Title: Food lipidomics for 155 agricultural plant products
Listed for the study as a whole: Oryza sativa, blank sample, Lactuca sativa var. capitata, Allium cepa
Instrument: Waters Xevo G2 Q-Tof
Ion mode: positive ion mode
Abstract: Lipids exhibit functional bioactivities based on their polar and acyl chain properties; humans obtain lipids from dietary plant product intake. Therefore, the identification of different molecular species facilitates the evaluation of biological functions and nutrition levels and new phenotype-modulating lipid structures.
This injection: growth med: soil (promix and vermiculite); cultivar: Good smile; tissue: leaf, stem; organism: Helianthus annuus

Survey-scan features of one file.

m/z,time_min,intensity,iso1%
207.160,0.04,5.4e2,-
170.128,0.06,5.0e2,-
188.957,0.08,9.6e2,-
118.090,0.09,4.0e2,-
182.989,0.12,3.4e2,-
146.981,0.12,8.9e2,-
197.002,0.13,4.0e2,-
147.933,0.16,6.9e2,-
170.127,0.16,4.2e2,-
149.930,0.16,5.3e2,-
190.960,0.18,5.2e2,-
149.021,0.18,4.4e2,-
188.960,0.20,5.3e2,-
197.006,0.21,3.3e2,-
561.169,0.24,1.2e3,-
577.166,0.24,5.3e2,-
184.081,0.25,7.4e2,-
138.056,0.26,1.4e3,-
427.171,0.26,1.2e3,-
219.103,0.26,1.0e3,-
217.076,0.26,8.8e2,-
127.042,0.28,7.6e2,-
268.104,0.28,4.2e2,-
137.056,0.28,3.8e2,-
793.265,0.31,9.7e2,-
175.075,0.31,8.1e2,-
319.229,0.31,4.1e2,-
155.110,0.31,3.5e2,-
399.138,0.35,1.5e3,-
175.114,0.35,1.2e3,-
227.152,0.35,1.1e3,-
203.110,0.35,1.1e3,-
199.078,0.35,1.1e3,-
774.359,0.35,1.1e3,-
421.231,0.35,1.1e3,-
205.120,0.35,1.1e3,-
256.220,0.35,7.7e2,-
191.070,0.35,7.7e2,-
643.273,0.35,7.5e2,-
213.131,0.35,5.8e2,-
